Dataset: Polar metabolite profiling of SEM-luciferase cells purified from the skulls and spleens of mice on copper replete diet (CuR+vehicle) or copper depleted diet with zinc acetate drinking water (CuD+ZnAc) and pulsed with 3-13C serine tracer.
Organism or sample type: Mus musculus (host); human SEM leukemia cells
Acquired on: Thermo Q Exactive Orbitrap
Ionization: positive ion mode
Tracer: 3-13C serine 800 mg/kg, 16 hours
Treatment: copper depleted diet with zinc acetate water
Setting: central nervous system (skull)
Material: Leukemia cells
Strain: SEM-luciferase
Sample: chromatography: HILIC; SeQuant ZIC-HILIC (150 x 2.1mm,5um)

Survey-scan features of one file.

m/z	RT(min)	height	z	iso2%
366.281	6.94	1.6e5	-	-
424.341	6.94	1.5e5	-	-
242.170	6.94	1.5e5	-	-
118.081	6.94	1.4e5	-	-
242.207	6.94	1.3e5	-	-
98.984	6.95	1.2e6	-	-
304.990	6.95	3.7e5	-	-
229.953	6.95	2.6e5	-	-
222.109	6.95	1.9e5	-	-
289.239	6.95	1.3e5	-	-
140.010	6.97	7.7e5	-	-
438.075	6.97	5.8e5	-	-
384.130	6.97	5.7e5	-	-
224.109	6.97	3.9e5	-	-
366.121	6.97	2.5e5	-	-
272.992	6.97	2.2e5	-	-
247.062	6.97	1.7e5	-	-
301.986	6.97	1.7e5	-	-
174.127	6.97	1.5e5	-	-
142.122	6.97	1.4e5	-	-
406.110	6.99	9.9e5	1	-
431.359	6.99	4.3e5	-	-
138.054	6.99	3.4e5	-	-
708.481	6.99	2.8e5	-	-
290.259	6.99	2.3e5	-	-
361.191	6.99	2.1e5	-	-
247.072	6.99	1.8e5	-	-
347.000	6.99	1.5e5	-	-
144.157	6.99	1.5e5	-	-
324.203	6.99	1.4e5	-	-
271.035	7.01	3.1e5	-	-
273.246	7.01	2.6e5	-	-
186.148	7.01	1.4e5	-	-
118.090	7.01	1.3e5	-	-
231.045	7.03	2.0e5	-	-
442.177	7.05	2.0e5	-	-
294.106	7.05	1.5e5	-	-
113.023	7.05	1.4e5	-	-
306.118	7.05	1.3e5	-	-
129.138	7.05	1.3e5	-	-
457.295	7.05	1.3e5	-	-
382.059	7.09	3.7e5	-	-
386.143	7.09	1.5e5	-	-
156.080	7.09	1.3e5	-	-
461.181	7.09	1.2e5	-	-
73.076	7.11	1.0e6	-	-
354.067	7.11	4.7e5	-	-
131.162	7.13	6.4e5	-	-
144.138	7.13	2.1e5	-	-
115.086	7.13	1.6e5	-	-
171.076	7.13	1.4e5	-	-
203.137	7.15	2.7e5	-	-
313.980	7.17	6.9e5	-	-
280.153	7.17	1.4e5	-	-
472.211	7.19	2.3e5	-	-
309.029	7.19	2.0e5	-	-
214.226	7.19	1.6e5	-	-
160.180	7.19	1.5e5	-	-
333.022	7.20	1.2e6	-	-
332.024	7.20	5.6e5	-	-
228.050	7.20	3.1e5	-	-
666.098	7.22	1.1e6	1	-
300.065	7.22	7.4e5	-	-
234.072	7.22	4.8e5	-	-
327.972	7.22	4.0e5	-	-
291.002	7.22	3.9e5	-	-
400.067	7.22	2.8e5	-	-
336.091	7.22	2.5e5	-	-
332.968	7.22	2.4e5	-	-
334.965	7.22	2.0e5	-	-
168.157	7.22	1.9e5	-	-
216.193	7.22	1.8e5	-	-
326.975	7.22	1.7e5	-	-
334.020	7.22	1.6e5	-	-
136.111	7.22	1.5e5	-	-
259.043	7.24	7.9e5	-	-
292.106	7.24	7.0e5	-	-
396.373	7.24	5.1e5	-	-
152.047	7.24	2.8e5	-	-
254.101	7.24	2.2e5	-	-
298.085	7.24	1.8e5	-	-
80.947	7.24	1.6e5	-	-
429.363	7.24	1.5e5	-	-
262.121	7.26	5.8e5	-	-
367.075	7.26	5.3e5	-	-
153.089	7.26	3.6e5	-	-
278.125	7.26	2.0e5	-	-
116.143	7.26	1.3e5	-	-
117.113	7.28	3.9e5	-	-
174.087	7.28	3.9e5	-	-
173.200	7.28	1.9e5	-	-
373.189	7.28	1.6e5	-	-
254.063	7.30	1.4e6	-	-
401.192	7.30	8.2e5	-	-
229.114	7.30	4.9e5	-	-
245.107	7.30	2.8e5	-	-
236.145	7.30	2.5e5	-	-
260.068	7.30	2.1e5	-	-
188.175	7.30	1.9e5	-	-
214.030	7.32	1.2e6	-	-
322.093	7.32	6.9e5	-	-
346.108	7.32	5.5e5	-	-
237.103	7.32	5.0e5	-	-
230.023	7.32	4.7e5	-	-
227.099	7.32	3.6e5	-	-
89.107	7.32	3.0e5	-	-
220.078	7.32	2.9e5	-	-
343.279	7.32	2.1e5	-	-
273.050	7.32	1.9e5	-	-
176.091	7.32	1.9e5	-	-
116.074	7.32	1.6e5	-	-
188.127	7.32	1.6e5	-	-
102.091	7.32	1.5e5	-	-
246.063	7.32	1.5e5	-	-
252.138	7.34	1.4e6	-	-
192.086	7.34	6.8e5	-	-
347.042	7.34	4.0e5	-	-
387.070	7.34	2.1e5	-	-
203.065	7.36	4.0e5	-	-
212.163	7.36	3.2e5	-	-
301.041	7.36	3.1e5	-	-
256.088	7.36	2.6e5	-	-
293.088	7.36	2.1e5	-	-
272.116	7.36	1.9e5	-	-
165.113	7.36	1.9e5	-	-
112.086	7.38	1.2e6	-	-
231.093	7.38	1.0e6	-	-
219.131	7.38	9.1e5	-	-
209.075	7.38	8.4e5	-	-
250.086	7.38	8.1e5	-	-
228.084	7.38	7.6e5	-	-
168.068	7.38	6.6e5	-	-
241.125	7.38	5.4e5	-	-
207.074	7.38	5.1e5	-	-
225.068	7.38	5.0e5	-	-
112.039	7.38	5.0e5	-	-
190.034	7.38	4.6e5	-	-
249.102	7.38	4.5e5	-	-
140.081	7.38	4.3e5	-	-
202.034	7.38	4.3e5	-	-
98.071	7.38	4.2e5	-	-
397.052	7.38	3.8e5	-	-
194.117	7.38	3.6e5	-	-
319.050	7.38	3.5e5	-	-
357.065	7.38	3.5e5	-	-
330.115	7.38	3.3e5	-	-
168.076	7.38	2.8e5	-	-
173.055	7.38	2.8e5	-	-
278.078	7.38	2.5e5	-	-
201.086	7.38	2.3e5	-	-
154.097	7.38	2.3e5	-	-
236.108	7.38	2.1e5	-	-
128.034	7.38	1.8e5	-	-
219.094	7.40	1.3e6	-	-
291.059	7.40	9.3e5	-	-
375.179	7.40	7.6e5	-	-
314.072	7.40	7.1e5	-	-
345.029	7.40	6.3e5	-	-
202.070	7.40	4.7e5	-	-
115.038	7.40	4.6e5	-	-
342.989	7.40	4.5e5	-	-
208.043	7.40	4.2e5	-	-
166.070	7.40	4.2e5	-	-
293.075	7.40	3.8e5	-	-
261.053	7.40	3.8e5	-	-
268.096	7.40	3.8e5	-	-
344.986	7.40	3.7e5	-	-
247.087	7.40	3.6e5	-	-
243.043	7.40	3.0e5	-	-
383.380	7.40	2.9e5	-	-
81.033	7.40	2.7e5	-	-
340.992	7.40	2.7e5	-	-
250.982	7.40	2.6e5	-	-
195.060	7.40	2.6e5	-	-
262.084	7.40	2.5e5	-	-
87.091	7.40	2.3e5	-	-
269.203	7.40	2.3e5	-	-
216.084	7.40	2.3e5	-	-
164.055	7.40	2.2e5	-	-
168.065	7.40	2.1e5	-	-
177.086	7.40	2.0e5	-	-
215.064	7.40	1.9e5	-	-
208.168	7.40	1.8e5	-	-
280.092	7.40	1.8e5	-	-
203.102	7.40	1.8e5	-	-
210.059	7.42	1.3e6	-	-
146.044	7.42	8.7e5	-	-
156.028	7.42	5.9e5	-	-
715.992	7.42	5.5e5	-	-
276.186	7.42	4.5e5	-	-
717.989	7.42	4.4e5	-	-
143.081	7.42	3.6e5	-	-
111.007	7.42	3.4e5	-	-
296.086	7.42	3.2e5	-	-
314.096	7.42	2.9e5	-	-
721.983	7.42	2.4e5	-	-
344.092	7.42	2.2e5	-	-
127.050	7.42	1.8e5	-	-
177.039	7.43	7.5e5	-	-
719.985	7.43	4.1e5	-	-
413.983	7.43	3.8e5	-	-
144.029	7.43	2.6e5	-	-
347.081	7.43	2.3e5	-	-
228.119	7.43	1.7e5	-	-
336.312	7.45	6.7e5	-	-
203.054	7.45	6.6e5	-	-
234.992	7.45	4.6e5	-	-
143.033	7.45	3.5e5	-	-
310.298	7.45	3.5e5	-	-
286.103	7.45	3.1e5	-	-
235.068	7.47	3.6e5	-	-
178.070	7.47	3.4e5	-	-
652.999	7.47	3.1e5	-	-
194.084	7.47	2.9e5	-	-
235.072	7.49	5.6e5	-	-
555.022	7.49	4.0e5	-	-
875.042	7.49	3.4e5	-	-
122.096	7.51	1.1e6	-	-
288.005	7.51	9.6e5	-	-
433.068	7.51	7.7e5	-	-
718.025	7.51	7.1e5	-	-
293.028	7.51	7.0e5	-	-
658.032	7.51	6.6e5	-	-
328.100	7.51	6.4e5	-	-
178.122	7.51	5.7e5	-	-
656.034	7.51	4.7e5	-	-
603.031	7.51	4.7e5	-	-
147.028	7.51	4.5e5	-	-
402.053	7.51	3.6e5	-	-
88.039	7.51	1.9e5	-	-
279.034	7.53	1.2e6	-	-
323.977	7.53	8.1e5	-	-
359.940	7.53	7.2e5	-	-
275.064	7.53	6.5e5	-	-
323.967	7.53	5.9e5	-	-
513.083	7.53	5.8e5	-	-
79.229	7.53	5.6e5	-	-
84.044	7.53	4.7e5	-	-
361.937	7.53	4.6e5	-	-
306.252	7.53	3.1e5	-	-
129.018	7.53	2.7e5	-	-
292.093	7.55	1.2e6	-	-
872.046	7.55	3.9e5	-	-
232.077	7.55	3.4e5	-	-
395.025	7.57	1.3e6	-	-
351.142	7.57	1.3e6	-	-
495.032	7.57	1.0e6	-	-
230.182	7.57	9.0e5	-	-
239.134	7.57	4.5e5	-	-
375.072	7.57	3.3e5	-	-
411.098	7.59	9.7e5	-	-
553.024	7.59	9.5e5	-	-
607.025	7.59	8.7e5	-	-
289.031	7.59	6.9e5	-	-
550.028	7.59	6.7e5	-	-
505.018	7.59	5.7e5	-	-
589.106	7.59	5.6e5	-	-
609.021	7.59	5.1e5	-	-
128.143	7.59	4.5e5	-	-
209.152	7.59	3.1e5	-	-
389.036	7.61	9.7e5	-	-
269.086	7.61	7.7e5	-	-
156.082	7.61	5.7e5	-	-
342.087	7.61	5.6e5	-	-
441.105	7.61	5.3e5	-	-
78.785	7.61	3.1e5	-	-
79.671	7.61	2.9e5	-	-
78.784	7.61	2.7e5	-	-
361.071	7.63	1.2e6	-	-
115.050	7.63	9.4e5	-	-
146.164	7.63	8.1e5	-	-
87.079	7.63	4.4e5	-	-
86.095	7.63	4.2e5	-	-
98.096	7.63	3.6e5	-	-
554.022	7.64	1.4e6	-	-
114.054	7.64	1.2e6	-	-
552.025	7.64	1.2e6	-	-
181.037	7.64	1.1e6	-	-
499.186	7.64	6.9e5	-	-
75.099	7.64	5.0e5	-	-
458.096	7.64	4.8e5	-	-
230.042	7.64	4.4e5	-	-
452.019	7.64	4.0e5	-	-
112.086	7.66	1.3e6	-	-
111.055	7.66	9.8e5	-	-
605.028	7.66	8.2e5	-	-
660.028	7.66	7.4e5	-	-
367.047	7.66	4.6e5	-	-
79.005	7.66	4.5e5	-	-
397.022	7.66	4.0e5	-	-
79.672	7.66	3.0e5	-	-
710.037	7.68	9.8e5	-	-
410.051	7.68	9.3e5	-	-
258.141	7.68	9.2e5	-	-
344.025	7.68	8.4e5	-	-
84.044	7.68	8.4e5	-	-
79.451	7.68	5.1e5	-	-
79.449	7.68	4.9e5	-	-
247.967	7.68	4.6e5	-	-
157.073	7.70	1.3e6	-	-
442.102	7.70	1.2e6	-	-
98.984	7.70	1.1e6	-	-
164.084	7.70	8.3e5	-	-
71.072	7.70	7.5e5	-	-
107.065	7.70	5.4e5	-	-
178.058	7.70	4.7e5	-	-
385.134	7.70	4.6e5	-	-
514.131	7.70	4.3e5	-	-
82.052	7.70	3.8e5	-	-
438.353	7.70	3.7e5	-	-
432.118	7.72	1.1e6	-	-
343.148	7.72	8.4e5	-	-
662.026	7.72	6.5e5	-	-
460.177	7.72	5.7e5	-	-
391.119	7.72	3.7e5	-	-
523.165	7.72	3.6e5	-	-
91.713	7.74	5.4e5	-	-
393.083	7.74	4.9e5	-	-
270.140	7.76	1.3e6	-	-
86.096	7.76	1.0e6	-	-
120.069	7.76	8.3e5	-	-
166.062	7.76	5.6e5	-	-
72.055	7.76	5.0e5	-	-
251.118	7.78	7.1e5	-	-
240.095	7.78	5.3e5	-	-
668.103	7.78	5.3e5	-	-
346.093	7.80	5.4e5	-	-
428.359	7.80	5.1e5	-	-
396.373	7.80	3.2e5	-	-
198.148	7.80	3.0e5	-	-
90.051	7.82	6.2e5	-	-
296.054	7.82	5.8e5	-	-
194.117	7.82	5.4e5	-	-
620.403	7.82	4.8e5	-	-
226.119	7.82	4.5e5	-	-
91.052	7.82	4.4e5	-	-
533.353	7.82	2.5e5	-	-
612.137	7.83	1.1e6	1	-
115.122	7.83	8.9e5	-	-
405.187	7.83	8.4e5	-	-
158.164	7.83	7.3e5	-	-
283.100	7.83	7.0e5	-	-
337.078	7.83	5.5e5	-	-
123.988	7.83	5.3e5	-	-
239.144	7.83	5.1e5	-	-
221.015	7.83	3.7e5	-	-
101.016	7.83	3.6e5	-	-
144.065	7.83	2.9e5	-	-
281.130	7.83	2.5e5	-	-
75.063	7.83	2.3e5	-	-
333.093	7.85	9.7e5	-	-
582.955	7.85	6.6e5	-	-
230.091	7.85	5.9e5	-	-
688.079	7.85	5.1e5	-	-
676.030	7.85	3.1e5	-	-
414.101	7.85	2.9e5	-	-
363.069	7.85	2.8e5	-	-
668.132	7.85	2.7e5	-	-
245.188	7.85	2.2e5	-	-
227.180	7.85	2.1e5	-	-
269.091	7.87	1.2e6	-	-
371.023	7.87	7.5e5	-	-
352.304	7.87	7.4e5	-	-
131.081	7.87	6.7e5	-	-
333.055	7.87	6.5e5	-	-
281.085	7.87	6.5e5	-	-
787.572	7.87	6.3e5	-	-
194.077	7.87	5.6e5	-	-
231.093	7.87	5.1e5	-	-
687.113	7.87	5.0e5	1	-
338.071	7.87	3.8e5	-	-
441.106	7.87	3.6e5	-	-
518.223	7.87	2.5e5	-	-
159.112	7.87	2.5e5	-	-
621.406	7.87	2.2e5	-	-
144.157	7.87	2.0e5	-	-
94.062	7.89	1.4e6	-	-
419.059	7.89	5.2e5	-	-
229.194	7.89	4.8e5	-	-
195.122	7.89	4.1e5	-	-
146.080	7.89	3.3e5	-	-
227.208	7.89	3.2e5	-	-
312.103	7.89	3.0e5	-	-
380.148	7.89	2.8e5	-	-
354.320	7.89	2.6e5	-	-
472.310	7.89	2.4e5	-	-
758.536	7.89	2.0e5	-	-
186.196	7.91	5.2e5	-	-
329.131	7.91	4.5e5	-	-
257.991	7.91	4.5e5	-	-
145.169	7.91	4.4e5	-	-
117.138	7.91	4.2e5	-	-
158.096	7.91	3.2e5	-	-
214.178	7.91	3.0e5	-	-
205.084	7.91	2.9e5	-	-
323.967	7.91	2.3e5	-	-
168.065	7.91	2.1e5	-	-
410.352	7.93	6.7e5	1	-
112.086	7.93	5.1e5	-	-
182.164	7.93	4.9e5	-	-
